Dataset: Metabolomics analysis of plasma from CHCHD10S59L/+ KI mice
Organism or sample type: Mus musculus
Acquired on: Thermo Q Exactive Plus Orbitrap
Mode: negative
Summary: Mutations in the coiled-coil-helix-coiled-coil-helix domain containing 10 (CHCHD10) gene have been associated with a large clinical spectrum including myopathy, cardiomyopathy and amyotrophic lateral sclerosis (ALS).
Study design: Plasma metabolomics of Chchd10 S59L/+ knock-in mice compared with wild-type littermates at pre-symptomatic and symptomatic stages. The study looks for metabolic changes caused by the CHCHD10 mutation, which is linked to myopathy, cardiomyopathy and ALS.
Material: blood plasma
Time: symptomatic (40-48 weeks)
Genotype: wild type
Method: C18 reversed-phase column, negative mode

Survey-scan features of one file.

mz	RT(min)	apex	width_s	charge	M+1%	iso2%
100.932	14.52	5.8e5	1	-	-	-
375.255	14.52	8.8e5	2	1	26	-
678.436	14.54	2.2e5	6	-	-	-
479.375	14.54	1.7e5	3	-	-	-
242.176	14.54	5.0e5	2	-	-	-
498.931	14.55	4.8e5	12	-	-	-
337.239	14.56	1.8e5	3	-	-	-
704.452	14.57	3.6e5	5	1	43	16
419.242	14.57	1.8e5	3	-	-	-
351.255	14.57	1.1e6	2	1	23	5
305.249	14.58	4.4e5	2	1	32	-
766.308	14.58	2.5e5	7	-	-	-
173.925	14.59	3.7e5	5	-	-	-
100.925	14.59	4.9e5	14	-	-	-
662.366	14.60	3.6e5	9	1	42	-
499.365	14.60	2.6e5	2	1	36	-
710.462	14.60	1.9e5	5	1	41	-
453.271	14.60	3.2e5	3	1	21	-
186.113	14.61	2.2e5	4	-	-	-
718.431	14.61	1.8e5	4	1	51	-
724.442	14.62	6.2e5	5	-	-	-
89.023	14.62	6.5e5	16	-	-	-
740.473	14.62	1.9e5	4	-	-	-
410.177	14.62	3.1e5	5	-	-	-
468.183	14.63	4.1e5	4	1	34	-
327.255	14.63	3.3e5	3	-	-	-
426.172	14.63	3.0e5	3	1	34	-
683.157	14.63	2.5e5	4	1	35	-
715.445	14.63	1.8e5	2	1	49	-
480.198	14.63	1.7e5	3	-	-	-
463.217	14.63	1.6e5	3	-	-	-
485.212	14.63	9.1e5	3	1	29	-
736.139	14.63	6.9e5	37	-	-	-
547.182	14.63	5.3e5	4	1	25	-
615.170	14.63	4.9e5	4	1	26	-
429.179	14.63	4.4e5	3	1	22	38
621.186	14.63	3.6e5	3	1	38	-
689.174	14.63	2.6e5	3	1	26	-
725.445	14.63	2.4e5	6	-	-	-
751.145	14.63	2.2e5	4	-	-	-
647.457	14.63	2.0e5	2	1	46	-
395.229	14.63	1.9e5	3	1	28	-
721.463	14.63	1.7e5	2	1	55	-
553.199	14.64	6.3e5	3	1	22	-
653.475	14.64	2.7e5	2	1	43	-
479.195	14.64	7.8e5	3	-	-	-
355.265	14.64	3.4e5	2	1	36	-
737.142	14.65	4.1e5	39	1	32	-
760.440	14.66	1.7e5	4	1	56	-
599.374	14.66	1.9e5	3	1	54	-
692.452	14.67	8.1e5	6	1	40	12
90.932	14.67	3.0e5	37	-	-	-
224.185	14.67	2.1e5	4	-	-	-
403.307	14.67	1.9e5	2	-	-	-
513.428	14.67	2.7e5	2	1	27	-
100.932	14.68	5.9e5	3	-	-	-
295.175	14.68	4.8e5	22	-	-	-
361.167	14.71	9.4e5	23	-	-	-
331.265	14.71	4.4e5	2	1	23	-
114.933	14.73	7.0e5	6	-	-	-
429.155	14.73	2.6e5	18	-	-	-
497.142	14.73	1.7e5	12	1	24	-
114.933	14.75	6.6e5	2	-	-	-
754.489	14.75	4.2e5	6	-	-	-
722.462	14.76	2.3e5	5	1	42	-
134.894	14.76	2.0e5	24	-	-	-
114.989	14.76	2.0e5	20	-	-	-
832.608	14.77	2.5e5	22	-	-	-
755.492	14.77	1.8e5	5	-	-	-
596.335	14.78	1.8e5	2	1	48	-
159.946	14.78	1.6e5	14	-	-	-
832.537	14.79	2.6e5	13	1	59	-
650.366	14.79	2.0e5	12	-	-	-
362.171	14.79	1.9e5	18	-	-	-
341.180	14.79	1.7e5	19	-	-	-
582.379	14.79	1.1e6	12	1	30	8
327.255	14.81	5.3e5	3	1	21	-
732.447	14.82	1.9e5	6	-	-	-
313.239	14.82	7.5e5	3	1	22	-
834.552	14.83	5.4e5	5	1	45	16
866.578	14.83	1.6e5	14	1	55	-
146.960	14.84	4.6e5	20	-	-	-
307.265	14.84	2.6e5	3	1	23	-
115.932	14.86	3.7e5	2	-	-	-
467.287	14.86	2.6e5	3	1	31	-
415.323	14.86	2.0e5	2	-	-	-
407.317	14.87	1.7e5	2	1	27	-
433.334	14.88	2.1e5	5	1	39	-
100.932	14.89	2.5e5	3	-	-	-
850.546	14.90	2.1e5	8	-	-	-
802.562	14.90	2.1e5	23	-	-	-
804.577	14.91	1.8e5	24	-	-	-
299.259	14.91	1.7e5	5	-	-	-
830.593	14.92	2.8e5	31	-	-	-
114.989	14.92	1.9e5	5	-	-	-
100.932	14.93	6.9e5	2	-	-	-
830.521	14.94	3.1e5	8	1	52	-
100.925	14.94	5.2e5	15	-	-	-
353.270	14.94	2.9e5	3	1	30	-
114.933	14.96	6.8e5	5	-	-	-
437.307	14.96	9.6e5	2	1	29	8
355.322	14.96	6.7e5	3	1	21	-
339.254	14.96	2.1e5	3	-	-	-
173.925	14.97	5.3e5	23	-	-	-
146.960	14.97	5.3e5	21	-	-	-
554.383	14.97	1.6e5	11	1	40	-
114.989	14.97	1.6e5	2	-	-	-
858.553	14.97	1.9e5	6	-	-	-
159.946	14.98	1.9e5	11	-	-	-
465.305	15.01	3.0e5	21	-	-	-
836.559	15.01	1.9e5	5	1	29	-
97.930	15.01	2.3e5	37	-	-	-
597.305	15.01	1.7e5	20	-	-	-
856.536	15.02	2.2e5	9	-	-	-
114.933	15.03	5.9e5	5	-	-	-
89.023	15.04	6.5e5	63	-	-	-
786.844	15.04	2.8e5	4	1	17	-
724.874	15.04	2.8e5	8	-	-	-
342.873	15.04	1.6e5	40	-	-	-
419.240	15.07	8.3e5	4	1	22	-
413.223	15.07	6.9e5	4	1	19	-
449.295	15.07	1.8e5	3	1	36	-
329.270	15.07	1.7e5	3	1	26	-
487.227	15.08	5.3e5	4	1	26	-
114.989	15.08	1.9e5	9	-	-	-
555.215	15.08	4.7e5	4	-	-	-
549.198	15.08	4.5e5	4	1	27	-
481.210	15.09	5.1e5	4	-	-	-
515.122	15.09	4.6e5	12	-	-	-
431.195	15.09	4.2e5	3	1	22	37
428.187	15.09	3.7e5	3	1	31	-
623.202	15.09	3.5e5	4	1	26	-
691.190	15.09	2.9e5	4	1	30	-
412.193	15.09	2.9e5	6	1	32	-
753.161	15.09	2.3e5	4	1	33	-
666.454	15.09	2.0e5	2	1	52	-
583.110	15.09	1.8e5	15	-	-	-
381.196	15.09	1.8e5	3	1	19	-
102.956	15.09	4.7e5	75	-	-	-
470.198	15.09	4.4e5	6	1	32	-
685.173	15.09	2.4e5	5	1	33	-
759.177	15.09	1.9e5	4	1	30	-
653.302	15.09	5.2e5	19	-	-	-
617.185	15.09	4.4e5	4	-	-	-
456.219	15.11	1.8e5	5	-	-	-
448.138	15.11	6.7e5	14	1	18	-
359.190	15.12	2.7e5	17	-	-	-
429.214	15.12	2.0e5	3	1	23	-
375.294	15.12	5.6e5	5	1	23	-
836.559	15.13	3.6e5	5	1	27	-
115.907	15.14	3.7e5	3	-	-	-
112.972	15.14	1.8e5	8	-	-	-
832.607	15.14	1.9e5	4	-	-	-
596.394	15.15	1.0e6	11	1	31	7
114.989	15.16	1.9e5	3	-	-	-
117.018	15.17	2.6e5	2	-	-	-
664.382	15.17	1.9e5	5	-	-	-
752.473	15.17	2.4e5	7	1	51	-
816.542	15.17	1.8e5	2	1	44	-
309.280	15.19	5.9e5	3	1	21	-
114.933	15.19	5.5e5	16	-	-	-
409.206	15.19	3.8e5	2	1	30	-
115.932	15.19	2.8e5	7	-	-	-
134.894	15.19	1.9e5	4	-	-	-
114.989	15.21	1.8e5	1	-	-	-
580.340	15.22	4.0e5	2	1	39	-
724.456	15.23	3.6e5	2	1	57	10
860.567	15.24	5.1e5	6	1	45	-
114.989	15.24	1.9e5	3	-	-	-
862.582	15.26	2.4e5	5	1	55	-
409.312	15.26	1.7e5	3	-	-	-
622.410	15.28	1.8e5	8	1	41	-
114.989	15.29	1.8e5	2	-	-	-
131.034	15.29	6.0e5	3	-	-	-
559.365	15.29	2.0e5	2	1	39	-
842.557	15.31	2.0e5	6	-	-	-
114.989	15.32	1.7e5	2	-	-	-
84.989	15.32	2.8e5	80	-	-	-
479.302	15.33	1.6e5	12	-	-	-
498.290	15.33	5.9e5	15	1	31	-
859.556	15.35	3.7e5	11	-	-	-
114.989	15.35	2.0e5	1	-	-	-
858.552	15.36	7.3e5	12	-	-	-
355.286	15.36	3.5e5	2	1	35	-
804.577	15.36	1.7e5	24	-	-	-
393.172	15.38	3.2e5	39	-	-	-
237.117	15.39	3.4e5	18	-	-	-
114.989	15.39	1.6e5	2	-	-	-
341.270	15.40	2.6e5	3	1	26	-
114.989	15.42	1.7e5	3	-	-	-
830.593	15.42	2.3e5	22	-	-	-
115.907	15.44	2.6e5	4	-	-	-
383.354	15.44	1.9e5	3	1	31	-
114.989	15.47	2.0e5	5	-	-	-
115.933	15.47	1.8e5	3	-	-	-
666.061	15.48	1.0e6	60	-	-	-
97.930	15.48	2.3e5	25	-	-	-
146.960	15.48	4.6e5	22	-	-	-
564.346	15.51	6.7e5	2	1	39	-
146.923	15.52	1.7e5	17	-	-	-
